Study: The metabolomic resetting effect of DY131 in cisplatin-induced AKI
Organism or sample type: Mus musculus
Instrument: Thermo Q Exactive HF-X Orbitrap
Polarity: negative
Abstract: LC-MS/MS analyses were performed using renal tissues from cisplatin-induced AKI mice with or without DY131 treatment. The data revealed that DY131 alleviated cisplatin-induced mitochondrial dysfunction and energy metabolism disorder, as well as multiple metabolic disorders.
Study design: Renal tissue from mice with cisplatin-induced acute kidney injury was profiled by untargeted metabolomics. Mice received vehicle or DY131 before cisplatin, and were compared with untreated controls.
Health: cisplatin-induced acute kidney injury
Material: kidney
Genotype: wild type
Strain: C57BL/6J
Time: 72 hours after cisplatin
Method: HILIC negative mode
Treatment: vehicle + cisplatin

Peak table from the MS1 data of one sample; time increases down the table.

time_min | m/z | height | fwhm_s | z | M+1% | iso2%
7.35 | 239.077 | 4.9e4 | 12 | - | - | -
7.35 | 321.086 | 4.1e4 | 5 | - | - | -
7.35 | 396.115 | 3.1e4 | 4 | - | - | -
7.36 | 160.910 | 2.0e4 | 16 | - | - | -
7.36 | 447.066 | 1.9e4 | 6 | - | - | -
7.36 | 192.988 | 1.7e4 | 8 | - | - | -
7.36 | 266.939 | 1.7e4 | 7 | - | - | -
7.38 | 168.005 | 7.3e4 | 8 | - | - | -
7.38 | 202.035 | 5.1e4 | 4 | - | - | -
7.38 | 279.566 | 4.9e4 | 5 | - | - | -
7.38 | 219.062 | 4.7e4 | 4 | - | - | -
7.38 | 227.103 | 4.1e4 | 5 | - | - | -
7.38 | 388.095 | 3.1e4 | 7 | - | - | -
7.38 | 395.021 | 1.2e4 | 8 | - | - | -
7.39 | 573.075 | 9.5e4 | 4 | - | - | -
7.39 | 188.962 | 6.7e4 | 8 | - | - | -
7.39 | 156.066 | 2.4e4 | 8 | - | - | -
7.39 | 297.152 | 2.4e4 | 11 | - | - | -
7.39 | 235.991 | 1.7e4 | 8 | - | - | -
7.39 | 164.034 | 1.5e4 | 8 | - | - | -
7.41 | 580.046 | 5.8e4 | 4 | - | - | -
7.41 | 82.953 | 4.6e4 | 19 | - | - | -
7.41 | 174.991 | 3.8e4 | 7 | - | - | -
7.41 | 506.102 | 3.7e4 | 8 | - | - | -
7.41 | 399.046 | 3.5e4 | 4 | - | - | -
7.41 | 259.057 | 2.7e4 | 5 | - | - | -
7.41 | 338.001 | 2.4e4 | 7 | - | - | -
7.41 | 210.972 | 1.8e4 | 12 | - | - | -
7.41 | 353.077 | 1.3e4 | 4 | - | - | -
7.42 | 403.555 | 7.1e4 | 4 | 2 | 27 | -
7.42 | 180.063 | 5.5e4 | 9 | - | - | -
7.42 | 498.043 | 5.5e4 | 8 | - | - | -
7.42 | 458.048 | 4.2e4 | 5 | - | - | -
7.42 | 300.108 | 3.3e4 | 4 | - | - | -
7.42 | 335.005 | 1.7e4 | 4 | - | - | -
7.44 | 808.119 | 1.7e4 | 6 | - | - | -
7.46 | 356.109 | 2.1e5 | 5 | - | - | -
7.46 | 283.104 | 1.2e5 | 5 | - | - | -
7.46 | 516.052 | 1.2e5 | 7 | 1 | 16 | -
7.46 | 194.905 | 4.8e4 | 18 | - | - | -
7.46 | 546.063 | 4.1e4 | 9 | - | - | -
7.46 | 497.023 | 2.3e4 | 5 | - | - | -
7.47 | 241.022 | 1.4e5 | 6 | - | - | -
7.47 | 188.019 | 7.5e4 | 5 | - | - | -
7.47 | 280.236 | 3.0e4 | 11 | - | - | -
7.47 | 267.053 | 2.6e4 | 5 | - | - | -
7.47 | 314.965 | 1.3e4 | 5 | - | - | -
7.47 | 186.112 | 1.1e4 | 7 | - | - | -
7.49 | 557.079 | 1.0e5 | 4 | - | - | -
7.49 | 253.086 | 9.0e4 | 4 | - | - | -
7.49 | 528.052 | 4.2e4 | 9 | - | - | -
7.49 | 483.043 | 3.7e4 | 7 | - | - | -
7.50 | 501.053 | 8.3e4 | 4 | - | - | -
7.50 | 319.009 | 6.9e4 | 5 | - | - | -
7.52 | 184.001 | 1.1e5 | 4 | - | - | -
7.52 | 312.855 | 3.9e4 | 8 | - | - | -
7.54 | 251.958 | 2.4e5 | 4 | - | - | -
7.54 | 325.184 | 3.3e4 | 37 | - | - | -
7.55 | 444.022 | 1.7e5 | 6 | - | - | -
7.55 | 266.958 | 9.0e4 | 6 | - | - | -
7.55 | 112.998 | 8.8e4 | 166 | - | - | -
7.55 | 114.055 | 5.8e4 | 26 | - | - | -
7.55 | 218.904 | 4.7e4 | 5 | - | - | -
7.55 | 150.055 | 3.6e4 | 22 | - | - | -
7.57 | 111.019 | 2.3e5 | 9 | - | - | -
7.57 | 195.926 | 1.9e5 | 4 | - | - | -
7.57 | 96.697 | 1.8e5 | 3 | - | - | -
7.57 | 253.038 | 1.6e5 | 4 | - | - | -
7.57 | 79.956 | 1.4e5 | 6 | - | - | -
7.57 | 496.073 | 1.2e5 | 5 | - | - | -
7.57 | 287.017 | 8.2e4 | 7 | - | - | -
7.57 | 336.036 | 6.4e4 | 5 | - | - | -
7.57 | 248.983 | 5.2e4 | 8 | - | - | -
7.57 | 252.914 | 4.8e4 | 12 | - | - | -
7.57 | 192.065 | 3.2e4 | 19 | - | - | -
7.58 | 168.990 | 7.8e4 | 7 | - | - | -
7.58 | 328.941 | 7.1e4 | 6 | - | - | -
7.58 | 187.097 | 4.3e4 | 36 | - | - | -
7.58 | 123.055 | 3.8e4 | 13 | - | - | -
7.58 | 227.201 | 1.9e4 | 10 | - | - | -
7.61 | 430.038 | 2.9e5 | 4 | - | - | -
7.61 | 540.053 | 1.3e5 | 5 | - | - | -
7.61 | 662.102 | 7.6e4 | 4 | - | - | -
7.61 | 343.020 | 6.6e4 | 8 | - | - | -
7.61 | 359.051 | 5.6e4 | 6 | - | - | -
7.61 | 290.956 | 4.9e4 | 7 | - | - | -
7.61 | 135.044 | 4.1e4 | 18 | - | - | -
7.61 | 270.931 | 4.1e4 | 11 | - | - | -
7.63 | 254.958 | 1.2e5 | 6 | - | - | -
7.63 | 261.001 | 8.2e4 | 19 | - | - | -
7.63 | 322.044 | 3.5e4 | 7 | - | - | -
7.63 | 424.049 | 2.3e4 | 11 | - | - | -
7.64 | 333.058 | 2.6e5 | 3 | - | - | -
7.64 | 310.993 | 1.1e5 | 7 | - | - | -
7.64 | 278.967 | 9.8e4 | 7 | - | - | -
7.64 | 176.034 | 3.5e4 | 37 | - | - | -
7.64 | 258.929 | 2.8e4 | 7 | - | - | -
7.66 | 187.024 | 1.2e5 | 5 | - | - | -
7.66 | 143.034 | 6.5e4 | 5 | - | - | -
7.66 | 311.855 | 2.1e4 | 14 | - | - | -
7.66 | 92.024 | 1.9e4 | 8 | - | - | -
7.68 | 326.978 | 1.2e5 | 5 | - | - | -
7.68 | 260.088 | 4.0e4 | 4 | - | - | -
7.68 | 296.007 | 3.6e4 | 3 | - | - | -
7.68 | 211.001 | 3.6e4 | 5 | - | - | -
7.68 | 214.011 | 3.6e4 | 5 | - | - | -
7.68 | 336.024 | 3.0e4 | 7 | - | - | -
7.68 | 158.909 | 2.6e4 | 20 | - | - | -
7.68 | 241.216 | 1.7e4 | 10 | - | - | -
7.68 | 162.892 | 1.4e4 | 7 | - | - | -
7.69 | 420.996 | 2.1e5 | 5 | - | - | -
7.69 | 207.991 | 2.1e5 | 12 | - | - | -
7.69 | 383.012 | 7.0e4 | 4 | - | - | -
7.69 | 419.541 | 3.1e4 | 8 | - | - | -
7.69 | 125.023 | 2.8e4 | 18 | - | - | -
7.69 | 313.044 | 2.3e4 | 4 | - | - | -
7.69 | 246.985 | 2.0e4 | 10 | - | - | -
7.71 | 372.023 | 9.4e4 | 3 | - | - | -
7.71 | 242.006 | 4.9e4 | 8 | - | - | -
7.71 | 212.056 | 3.1e4 | 4 | - | - | -
7.71 | 168.102 | 2.3e4 | 8 | - | - | -
7.72 | 446.070 | 3.0e5 | 5 | - | - | -
7.72 | 398.015 | 1.0e5 | 8 | - | - | -
7.72 | 256.046 | 6.7e4 | 5 | - | - | -
7.72 | 196.001 | 4.0e4 | 8 | - | - | -
7.72 | 604.208 | 3.6e4 | 5 | - | - | -
7.72 | 383.119 | 3.6e4 | 5 | - | - | -
7.72 | 177.039 | 3.0e4 | 17 | - | - | -
7.72 | 642.154 | 2.9e4 | 4 | - | - | -
7.72 | 495.042 | 1.9e4 | 4 | - | - | -
7.72 | 163.024 | 1.2e4 | 10 | - | - | -
7.74 | 361.066 | 2.8e5 | 6 | 1 | 12 | -
7.74 | 487.099 | 2.5e5 | 4 | - | - | -
7.74 | 547.119 | 1.5e5 | 4 | - | - | -
7.74 | 520.119 | 1.4e5 | 4 | - | - | -
7.74 | 464.079 | 1.4e5 | 4 | - | - | -
7.74 | 484.026 | 1.4e5 | 4 | - | - | -
7.74 | 210.028 | 8.2e4 | 4 | - | - | -
7.74 | 367.027 | 4.1e4 | 8 | - | - | -
7.74 | 280.060 | 3.6e4 | 4 | - | - | -
7.74 | 210.971 | 2.8e4 | 6 | - | - | -
7.74 | 509.101 | 1.7e4 | 16 | - | - | -
7.75 | 298.070 | 2.6e5 | 4 | - | - | -
7.75 | 621.084 | 9.9e4 | 4 | - | - | -
7.75 | 226.995 | 4.8e4 | 14 | - | - | -
7.75 | 243.038 | 4.7e4 | 5 | - | - | -
7.75 | 603.074 | 3.9e4 | 5 | - | - | -
7.75 | 306.856 | 2.7e4 | 16 | - | - | -
7.75 | 314.857 | 2.6e4 | 8 | - | - | -
7.77 | 244.022 | 7.3e4 | 10 | - | - | -
7.77 | 233.154 | 2.3e4 | 10 | - | - | -
7.77 | 470.046 | 2.2e4 | 8 | - | - | -
7.79 | 303.083 | 1.0e5 | 4 | - | - | -
7.79 | 659.058 | 4.0e4 | 4 | - | - | -
7.79 | 218.006 | 1.6e4 | 8 | - | - | -
7.80 | 209.012 | 1.2e5 | 3 | - | - | -
7.80 | 386.013 | 5.9e4 | 4 | - | - | -
7.80 | 184.984 | 5.6e4 | 5 | - | - | -
7.80 | 369.021 | 4.1e4 | 5 | - | - | -
7.80 | 455.046 | 3.8e4 | 5 | - | - | -
7.80 | 368.002 | 3.4e4 | 4 | - | - | -
7.80 | 270.002 | 2.9e4 | 9 | - | - | -
7.80 | 100.003 | 2.2e4 | 15 | - | - | -
7.80 | 415.990 | 2.0e4 | 11 | - | - | -
7.80 | 476.093 | 1.8e4 | 6 | - | - | -
7.80 | 181.985 | 1.6e4 | 12 | - | - | -
7.82 | 310.854 | 3.6e4 | 12 | - | - | -
7.82 | 287.953 | 2.1e4 | 12 | - | - | -
7.82 | 186.112 | 1.4e4 | 9 | - | - | -
7.83 | 210.991 | 2.0e5 | 4 | - | - | -
7.83 | 288.949 | 1.0e5 | 12 | - | - | -
7.83 | 430.076 | 6.6e4 | 3 | - | - | -
7.83 | 243.027 | 6.3e4 | 4 | - | - | -
7.83 | 312.855 | 5.2e4 | 16 | - | - | -
7.83 | 195.050 | 4.6e4 | 12 | - | - | -
7.83 | 497.022 | 3.3e4 | 12 | - | - | -
7.83 | 309.856 | 3.2e4 | 15 | - | - | -
7.83 | 587.029 | 2.6e4 | 5 | - | - | -
7.83 | 320.029 | 2.1e4 | 6 | - | - | -
7.83 | 308.854 | 2.0e4 | 9 | - | - | -
7.83 | 190.017 | 1.4e4 | 8 | - | - | -
7.83 | 237.871 | 1.1e4 | 7 | - | - | -
7.85 | 271.057 | 1.4e5 | 3 | - | - | -
7.85 | 338.038 | 1.1e5 | 6 | - | - | -
7.85 | 199.001 | 1.1e5 | 9 | - | - | -
7.85 | 311.001 | 8.0e4 | 6 | - | - | -
7.85 | 337.081 | 5.3e4 | 4 | - | - | -
7.85 | 114.018 | 5.2e4 | 17 | - | - | -
7.85 | 236.023 | 4.7e4 | 5 | - | - | -
7.85 | 330.996 | 3.7e4 | 11 | - | - | -
7.85 | 387.035 | 2.5e4 | 4 | - | - | -
7.85 | 253.217 | 2.4e4 | 24 | - | - | -
7.86 | 228.051 | 3.0e5 | 4 | - | - | -
7.86 | 344.028 | 7.9e4 | 4 | - | - | -
7.86 | 339.032 | 5.3e4 | 4 | - | - | -
7.86 | 257.114 | 4.7e4 | 5 | - | - | -
7.88 | 384.033 | 1.1e5 | 5 | - | - | -
7.88 | 152.958 | 2.2e4 | 7 | - | - | -
7.90 | 168.990 | 1.2e5 | 7 | - | - | -
7.91 | 266.958 | 1.2e5 | 7 | - | - | -
7.91 | 236.947 | 8.4e4 | 10 | - | - | -
7.91 | 184.001 | 2.7e4 | 11 | - | - | -
7.93 | 195.991 | 2.9e5 | 5 | - | - | -
7.93 | 98.955 | 2.2e5 | 9 | - | - | -
7.93 | 661.074 | 1.3e5 | 5 | - | - | -
7.93 | 271.999 | 7.1e4 | 6 | - | - | -
7.93 | 95.951 | 6.7e4 | 41 | - | - | -
7.93 | 406.050 | 6.2e4 | 3 | - | - | -
7.93 | 446.071 | 6.2e4 | 4 | - | - | -
7.93 | 231.027 | 4.4e4 | 8 | - | - | -
7.93 | 278.949 | 2.9e4 | 7 | - | - | -
7.93 | 250.145 | 2.4e4 | 19 | - | - | -
7.93 | 86.023 | 2.1e4 | 12 | - | - | -
7.93 | 445.016 | 2.1e4 | 7 | - | - | -
7.93 | 199.133 | 1.7e4 | 9 | - | - | -
7.94 | 174.946 | 2.1e5 | 22 | - | - | -
7.94 | 292.923 | 8.2e4 | 8 | - | - | -
7.94 | 354.061 | 4.5e4 | 5 | - | - | -
7.94 | 368.002 | 4.1e4 | 5 | - | - | -
7.94 | 412.882 | 3.0e4 | 7 | - | - | -
7.94 | 336.887 | 2.5e4 | 8 | - | - | -
7.96 | 145.013 | 2.5e5 | 4 | - | - | -
7.96 | 146.045 | 2.1e5 | 9 | - | - | -
7.96 | 102.055 | 4.1e4 | 34 | - | - | -
7.96 | 476.080 | 3.7e4 | 5 | - | - | -
7.97 | 322.044 | 2.6e5 | 5 | - | - | -
7.97 | 196.894 | 1.8e5 | 10 | - | - | -
7.97 | 294.962 | 1.2e5 | 4 | - | - | -
7.97 | 259.022 | 9.9e4 | 12 | - | - | -
7.97 | 234.941 | 8.5e4 | 7 | - | - | -
7.97 | 414.846 | 8.4e4 | 7 | - | - | -
7.97 | 334.879 | 7.5e4 | 8 | - | - | -
7.97 | 297.039 | 6.8e4 | 4 | - | - | -
7.97 | 314.905 | 6.0e4 | 10 | - | - | -
7.97 | 350.999 | 4.8e4 | 4 | - | - | -
7.97 | 158.924 | 4.0e4 | 9 | - | - | -
7.97 | 297.152 | 3.1e4 | 24 | - | - | -
7.97 | 197.894 | 2.6e4 | 5 | - | - | -
7.97 | 92.024 | 2.6e4 | 11 | - | - | -
7.97 | 512.822 | 2.6e4 | 7 | - | - | -
7.99 | 156.000 | 2.8e4 | 4 | - | - | -
7.99 | 460.063 | 2.8e4 | 4 | - | - | -
8.01 | 254.913 | 1.1e5 | 9 | - | - | -
8.01 | 223.986 | 9.2e4 | 5 | - | - | -
8.01 | 320.989 | 5.8e4 | 4 | - | - | -
8.01 | 580.058 | 3.3e4 | 4 | - | - | -
8.01 | 210.991 | 2.5e4 | 5 | - | - | -
8.01 | 164.034 | 2.0e4 | 25 | - | - | -
8.02 | 242.990 | 2.2e5 | 5 | - | - | -
8.02 | 132.029 | 2.0e5 | 4 | - | - | -
8.02 | 204.014 | 1.4e5 | 4 | - | - | -
8.02 | 340.958 | 4.1e4 | 4 | - | - | -
8.04 | 264.942 | 2.0e5 | 4 | - | - | -
8.04 | 438.019 | 1.7e5 | 4 | - | - | -
8.04 | 360.035 | 1.1e5 | 6 | - | - | -
8.04 | 177.039 | 1.9e4 | 7 | - | - | -
8.04 | 295.227 | 1.7e4 | 11 | - | - | -
8.05 | 322.957 | 1.9e5 | 4 | - | - | -
8.05 | 153.006 | 6.2e4 | 4 | - | - | -
8.05 | 261.072 | 4.1e4 | 9 | - | - | -
8.05 | 205.034 | 3.1e4 | 15 | - | - | -
8.07 | 237.988 | 2.5e5 | 7 | - | - | -
8.07 | 362.051 | 2.4e5 | 6 | - | - | -
8.07 | 292.947 | 9.6e4 | 6 | - | - | -
8.07 | 281.031 | 7.2e4 | 5 | - | - | -
8.07 | 114.055 | 5.6e4 | 9 | - | - | -
8.07 | 352.913 | 4.0e4 | 6 | - | - | -
8.07 | 217.988 | 4.0e4 | 5 | - | - | -
8.07 | 159.065 | 3.0e4 | 30 | - | - | -
8.07 | 168.102 | 2.6e4 | 10 | - | - | -
8.07 | 467.150 | 2.5e4 | 8 | - | - | -
8.07 | 269.212 | 1.9e4 | 25 | - | - | -
8.08 | 254.900 | 2.2e5 | 6 | - | - | -
8.08 | 244.969 | 8.9e4 | 6 | - | - | -
8.08 | 224.980 | 8.8e4 | 7 | - | - | -
8.08 | 370.924 | 8.3e4 | 5 | - | - | -
8.08 | 129.055 | 7.1e4 | 5 | - | - | -
8.08 | 268.970 | 4.7e4 | 3 | - | - | -
8.08 | 219.977 | 2.8e4 | 8 | - | - | -
8.08 | 80.962 | 2.6e4 | 20 | - | - | -
8.08 | 198.917 | 2.3e4 | 6 | - | - | -
8.08 | 293.176 | 2.1e4 | 19 | - | - | -
8.10 | 232.952 | 2.2e5 | 10 | - | - | -
8.10 | 259.970 | 7.8e4 | 7 | - | - | -
8.10 | 157.122 | 6.7e4 | 17 | - | - | -
8.10 | 332.110 | 4.0e4 | 4 | - | - | -
8.10 | 442.017 | 2.9e4 | 5 | - | - | -
8.10 | 282.251 | 2.1e4 | 17 | - | - | -
8.12 | 233.957 | 1.4e5 | 6 | - | - | -
8.12 | 303.130 | 8.0e4 | 4 | - | - | -
8.12 | 214.941 | 7.9e4 | 9 | - | - | -
8.12 | 312.918 | 7.6e4 | 13 | - | - | -
8.12 | 337.054 | 5.6e4 | 5 | - | - | -
8.12 | 288.120 | 5.0e4 | 5 | - | - | -
8.12 | 211.001 | 4.6e4 | 5 | - | - | -
8.12 | 326.988 | 2.7e4 | 11 | - | - | -
8.13 | 85.003 | 7.0e4 | 64 | - | - | -
8.13 | 644.145 | 6.7e4 | 4 | - | - | -
8.13 | 318.094 | 2.8e4 | 6 | - | - | -
8.15 | 266.053 | 4.2e4 | 4 | - | - | -
8.16 | 290.099 | 1.8e5 | 4 | - | - | -
8.16 | 98.955 | 9.5e4 | 12 | - | - | -
8.16 | 392.963 | 2.3e4 | 4 | - | - | -
8.16 | 280.236 | 1.8e4 | 11 | - | - | -
8.18 | 462.065 | 2.8e5 | 4 | - | - | -
8.18 | 289.140 | 1.6e5 | 7 | - | - | -
8.18 | 158.992 | 1.2e5 | 4 | - | - | -
8.18 | 577.010 | 8.1e4 | 5 | - | - | -
8.18 | 412.882 | 1.4e4 | 6 | - | - | -
8.19 | 306.962 | 6.2e4 | 7 | - | - | -
8.19 | 334.879 | 2.6e4 | 8 | - | - | -
8.19 | 212.979 | 1.8e4 | 7 | - | - | -
8.21 | 350.951 | 1.4e5 | 4 | - | - | -
8.21 | 441.031 | 1.2e5 | 6 | - | - | -
8.21 | 403.147 | 7.8e4 | 4 | - | - | -
8.21 | 292.994 | 5.1e4 | 6 | - | - | -
8.21 | 402.995 | 4.8e4 | 5 | - | - | -
8.21 | 236.902 | 4.5e4 | 6 | - | - | -
8.21 | 423.022 | 4.0e4 | 5 | - | - | -
8.21 | 439.017 | 3.2e4 | 21 | - | - | -
8.22 | 192.022 | 1.2e5 | 18 | 1 | 21 | -
8.22 | 218.946 | 1.0e5 | 7 | - | - | -
8.24 | 368.059 | 1.5e5 | 7 | 1 | 14 | -
8.24 | 380.014 | 4.7e4 | 6 | - | - | -
8.24 | 218.006 | 1.6e4 | 12 | - | - | -
8.24 | 164.071 | 1.5e4 | 7 | - | - | -
8.24 | 106.040 | 1.2e4 | 11 | - | - | -
8.26 | 398.053 | 7.2e4 | 5 | - | - | -
8.26 | 114.055 | 4.6e4 | 28 | - | - | -
8.26 | 274.140 | 4.1e4 | 6 | - | - | -
8.26 | 398.555 | 1.6e4 | 4 | - | - | -
8.27 | 400.028 | 1.7e5 | 5 | - | - | -
8.27 | 475.059 | 5.2e4 | 6 | - | - | -
8.27 | 418.040 | 3.9e4 | 4 | - | - | -
8.27 | 269.212 | 2.0e4 | 30 | - | - | -
8.27 | 207.050 | 1.7e4 | 20 | - | - | -
8.29 | 122.984 | 7.8e4 | 7 | - | - | -
8.29 | 209.030 | 3.5e4 | 74 | - | - | -
8.29 | 86.023 | 1.5e4 | 9 | - | - | -
8.30 | 280.035 | 1.6e5 | 8 | - | - | -
8.30 | 425.080 | 6.5e4 | 7 | - | - | -
8.30 | 415.989 | 2.1e4 | 6 | - | - | -
8.30 | 198.982 | 2.0e4 | 21 | - | - | -
8.30 | 378.012 | 2.0e4 | 7 | - | - | -
8.32 | 250.144 | 2.1e4 | 23 | - | - | -
8.33 | 189.003 | 1.6e5 | 6 | - | - | -
8.33 | 259.022 | 9.0e4 | 8 | - | - | -
8.33 | 336.062 | 4.2e4 | 4 | - | - | -
8.36 | 217.943 | 1.0e5 | 3 | - | - | -
8.36 | 394.977 | 6.8e4 | 4 | - | - | -
8.38 | 376.030 | 1.8e5 | 5 | - | - | -
8.38 | 406.542 | 9.2e4 | 3 | - | - | -
8.38 | 460.049 | 7.2e4 | 5 | - | - | -
8.38 | 256.236 | 3.8e4 | 29 | - | - | -
8.38 | 300.049 | 1.3e4 | 15 | - | - | -
8.38 | 227.201 | 1.1e4 | 7 | - | - | -
8.39 | 320.062 | 4.6e4 | 4 | - | - | -
8.39 | 93.033 | 1.3e4 | 7 | - | - | -
8.41 | 273.001 | 2.9e5 | 5 | - | - | -
8.41 | 370.967 | 4.9e4 | 5 | - | - | -
8.41 | 387.116 | 2.2e4 | 7 | - | - | -
8.41 | 314.028 | 2.1e4 | 4 | - | - | -
8.41 | 312.855 | 1.6e4 | 8 | - | - | -
8.43 | 302.146 | 4.7e4 | 4 | - | - | -
8.44 | 398.013 | 7.5e4 | 3 | - | - | -
8.44 | 264.952 | 3.8e4 | 4 | - | - | -
8.44 | 241.217 | 1.4e4 | 16 | - | - | -
8.46 | 259.022 | 1.8e5 | 4 | - | - | -
8.46 | 547.999 | 7.2e4 | 4 | - | - | -
8.46 | 273.496 | 4.3e4 | 4 | - | - | -
8.46 | 226.996 | 2.5e4 | 14 | - | - | -
8.49 | 312.919 | 5.2e4 | 9 | - | - | -
8.49 | 408.957 | 4.4e4 | 5 | - | - | -
8.49 | 212.980 | 1.9e4 | 7 | - | - | -
8.49 | 108.044 | 1.4e4 | 5 | - | - | -
8.50 | 274.140 | 3.8e4 | 7 | - | - | -
8.50 | 268.971 | 1.7e4 | 8 | - | - | -
8.52 | 258.985 | 1.1e5 | 4 | - | - | -
8.52 | 353.002 | 9.3e4 | 4 | - | - | -
8.52 | 199.169 | 1.1e4 | 8 | - | - | -
8.54 | 377.014 | 7.3e4 | 3 | - | - | -
8.54 | 160.060 | 1.7e4 | 9 | - | - | -
8.54 | 245.086 | 1.2e4 | 5 | - | - | -
8.57 | 476.043 | 1.7e5 | 3 | - | - | -
8.57 | 230.529 | 6.6e4 | 5 | - | - | -
8.57 | 462.065 | 6.4e4 | 4 | - | - | -
8.57 | 241.059 | 2.1e4 | 17 | - | - | -
8.58 | 145.049 | 3.7e4 | 50 | - | - | -
8.60 | 400.028 | 6.5e4 | 4 | - | - | -
8.60 | 563.995 | 6.1e4 | 3 | - | - | -
8.60 | 426.022 | 4.4e4 | 15 | - | - | -
8.60 | 134.893 | 2.7e4 | 45 | - | - | -
8.60 | 132.029 | 2.0e4 | 5 | - | - | -
8.61 | 414.008 | 1.4e5 | 4 | - | - | -
8.61 | 432.017 | 6.7e4 | 4 | - | - | -
8.61 | 392.072 | 5.9e4 | 5 | - | - | -
8.61 | 325.992 | 4.7e4 | 5 | - | - | -
8.63 | 210.972 | 5.0e4 | 56 | - | - | -
8.63 | 270.939 | 4.1e4 | 47 | - | - | -
8.63 | 238.035 | 3.5e4 | 4 | - | - | -
